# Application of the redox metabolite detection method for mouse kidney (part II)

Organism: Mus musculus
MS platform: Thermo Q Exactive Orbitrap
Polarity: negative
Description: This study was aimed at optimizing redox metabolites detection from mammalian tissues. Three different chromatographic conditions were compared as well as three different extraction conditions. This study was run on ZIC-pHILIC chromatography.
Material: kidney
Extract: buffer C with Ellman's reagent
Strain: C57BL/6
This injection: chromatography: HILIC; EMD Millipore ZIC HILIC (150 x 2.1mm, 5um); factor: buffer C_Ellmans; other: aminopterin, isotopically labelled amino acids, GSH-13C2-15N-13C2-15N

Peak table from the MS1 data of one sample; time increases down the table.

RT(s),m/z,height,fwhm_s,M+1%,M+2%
159,290.990,4.3e5,12,17,3
159,171.012,2.2e5,15,-,-
159,239.060,1.2e5,19,-,-
159,225.981,8.4e4,12,-,-
159,227.140,7.6e4,4,-,-
159,234.697,7.4e4,6,-,-
159,252.043,7.3e4,4,-,-
159,415.937,7.0e4,4,-,-
159,239.165,6.6e4,4,-,-
159,322.939,6.5e4,4,-,-
161,183.995,2.6e5,13,-,-
161,193.070,2.3e5,18,-,-
161,202.018,1.6e5,7,-,-
161,128.035,1.3e5,6,-,-
161,219.096,1.1e5,7,-,-
161,257.176,1.0e5,7,-,-
161,225.186,7.4e4,4,-,-
161,309.174,6.7e4,4,-,-
162,178.984,5.3e5,13,-,-
162,413.942,4.6e5,16,-,-
162,173.118,3.0e5,22,-,-
162,605.971,2.3e5,11,-,-
162,135.002,1.9e5,53,-,-
162,210.023,1.6e5,10,-,-
162,796.566,1.3e5,6,-,-
162,282.008,1.2e5,6,-,-
162,723.520,9.2e4,6,-,-
162,346.051,8.1e4,4,-,-
164,747.520,1.3e5,18,-,-
164,409.984,1.2e5,4,-,-
164,101.024,1.2e5,16,-,-
164,133.087,1.0e5,15,-,-
164,127.076,9.6e4,15,-,-
164,74.025,9.4e4,6,-,-
164,220.018,8.5e4,10,-,-
164,220.065,7.9e4,4,-,-
164,381.543,7.9e4,7,-,-
164,253.144,7.4e4,4,-,-
165,126.012,2.8e5,15,-,-
165,151.993,2.7e5,51,-,-
165,337.980,2.2e5,11,-,-
165,238.045,2.1e5,16,-,-
165,165.997,1.7e5,31,-,-
165,143.071,1.6e5,10,-,-
165,398.951,1.3e5,15,-,-
165,235.121,1.0e5,21,-,-
165,312.172,9.2e4,13,-,-
165,239.201,6.8e4,4,-,-
165,284.023,6.6e4,4,-,-
167,179.992,6.0e5,66,-,-
167,131.071,5.8e5,19,-,-
167,159.086,1.7e5,18,-,-
167,103.999,1.5e5,29,-,-
167,137.941,1.5e5,26,-,-
167,223.134,8.9e4,4,-,-
167,320.880,8.7e4,4,-,-
167,285.978,8.1e4,7,-,-
167,250.153,7.7e4,12,-,-
167,273.171,7.4e4,4,-,-
167,339.996,7.2e4,6,-,-
167,239.165,7.0e4,7,-,-
167,249.023,6.7e4,6,-,-
168,166.054,5.4e5,91,-,-
168,195.004,5.1e5,65,-,-
168,445.925,2.5e5,6,-,-
168,121.998,1.7e5,10,-,-
168,442.932,1.6e5,16,-,-
168,150.002,1.5e5,13,-,-
168,163.985,1.0e5,9,-,-
168,254.013,9.7e4,13,-,-
168,364.061,9.2e4,10,-,-
168,220.147,8.7e4,4,-,-
168,222.971,8.1e4,4,-,-
168,504.985,7.6e4,4,-,-
168,227.140,7.2e4,4,-,-
168,431.113,7.1e4,4,-,-
168,238.128,7.0e4,7,-,-
168,628.328,6.6e4,4,-,-
168,294.135,6.5e4,4,-,-
168,368.966,6.5e4,4,-,-
169,397.947,8.1e5,18,-,-
169,236.048,6.2e5,21,-,-
169,178.984,6.0e5,19,-,-
169,148.988,3.8e5,12,-,-
169,248.096,3.2e5,7,20,-
169,86.000,2.3e5,25,-,-
169,384.963,1.8e5,14,-,-
169,159.103,1.4e5,6,-,-
169,762.552,1.2e5,12,-,-
169,283.256,9.1e4,6,-,-
169,228.124,9.1e4,4,-,-
169,327.181,8.8e4,4,-,-
169,75.009,8.7e4,6,-,-
169,220.018,7.7e4,6,-,-
169,311.999,6.8e4,7,-,-
171,83.014,3.1e5,12,-,-
171,117.019,2.2e5,40,-,-
171,155.108,1.5e5,15,-,-
171,130.017,1.4e5,18,-,-
171,145.051,1.2e5,26,-,-
171,227.071,1.0e5,12,-,-
171,230.997,9.7e4,7,-,-
171,89.027,9.5e4,10,-,-
171,344.537,8.7e4,4,-,-
171,262.940,7.9e4,7,-,-
171,105.022,7.7e4,6,-,-
171,221.155,7.2e4,6,-,-
172,188.986,7.6e5,13,-,-
172,204.051,4.9e5,21,-,-
172,121.997,1.7e5,10,-,-
172,186.077,1.5e5,15,-,-
172,194.576,1.3e5,7,-,-
172,267.233,1.3e5,15,-,-
172,796.566,1.1e5,9,-,-
172,222.993,1.0e5,6,-,-
172,285.978,9.3e4,9,-,-
172,242.221,7.1e4,6,-,-
172,223.028,6.8e4,4,-,-
172,447.003,6.8e4,10,-,-
174,246.992,5.2e5,10,11,2
174,149.000,4.1e5,18,-,-
174,533.992,2.4e5,28,28,-
174,123.056,1.9e5,19,-,-
174,172.958,1.5e5,32,-,-
174,266.013,1.5e5,6,-,-
174,722.516,1.4e5,29,-,-
174,239.140,1.2e5,9,-,-
174,326.188,1.1e5,4,-,-
174,224.083,9.5e4,7,-,-
174,244.946,8.5e4,12,-,-
174,320.880,7.9e4,6,-,-
174,251.086,6.5e4,4,-,-
175,399.943,9.6e4,19,-,-
175,136.994,6.2e5,72,-,-
175,179.000,6.1e5,31,-,-
175,366.970,5.5e5,11,-,-
175,156.067,4.8e5,18,-,-
175,297.098,4.7e5,19,17,-
175,209.003,2.7e5,41,-,-
175,179.003,2.3e5,12,-,-
175,430.109,1.8e5,24,-,-
175,425.103,1.5e5,24,10,-
175,765.532,1.1e5,6,-,-
175,223.798,9.6e4,4,-,-
175,245.093,7.8e4,7,-,-
175,446.929,7.8e4,6,-,-
175,500.657,7.3e4,6,-,-
175,418.123,6.9e4,4,-,-
177,96.977,4.2e5,25,-,-
177,127.076,1.7e5,6,-,-
177,134.061,1.4e5,15,-,-
177,170.992,1.2e5,6,-,-
177,212.002,9.5e4,10,-,-
177,227.165,8.0e4,4,-,-
177,222.971,7.1e4,4,-,-
177,139.023,6.7e4,6,-,-
177,464.991,6.7e4,4,-,-
178,84.009,6.0e5,22,-,-
178,121.983,3.1e5,60,-,-
178,78.011,2.0e5,19,-,-
178,190.054,1.8e5,16,-,-
178,153.992,1.6e5,13,-,-
178,169.098,1.3e5,6,-,-
178,101.024,1.2e5,7,-,-
178,127.040,1.1e5,7,-,-
178,213.186,1.0e5,6,-,-
178,244.028,9.3e4,12,-,-
178,415.007,8.1e4,10,-,-
178,122.025,7.7e4,6,-,-
179,428.041,1.1e5,16,-,-
180,130.931,4.6e5,25,-,-
180,148.023,2.3e5,50,-,-
180,151.001,1.6e5,50,-,-
180,291.982,1.4e5,16,-,-
180,72.970,1.3e5,24,-,-
180,469.956,1.2e5,9,-,-
180,227.071,1.2e5,7,-,-
180,169.087,1.1e5,15,-,-
180,170.082,1.1e5,13,-,-
180,250.145,1.1e5,4,-,-
180,96.985,1.1e5,10,-,-
180,198.954,9.8e4,6,-,-
180,242.013,9.0e4,6,-,-
180,283.256,8.8e4,4,-,-
180,250.153,8.5e4,4,-,-
180,305.213,7.4e4,4,-,-
180,251.128,7.0e4,4,-,-
180,450.962,6.8e4,4,-,-
180,363.168,6.5e4,3,-,-
181,105.936,4.2e5,28,-,-
181,311.915,2.5e5,9,-,-
181,307.960,1.9e5,6,-,-
181,150.002,1.7e5,15,-,-
181,107.934,1.5e5,49,-,-
181,873.675,1.4e5,15,-,-
181,401.049,1.3e5,4,-,-
181,220.019,1.1e5,6,-,-
181,218.985,1.1e5,9,-,-
181,313.913,1.1e5,9,-,-
181,225.981,1.1e5,9,-,-
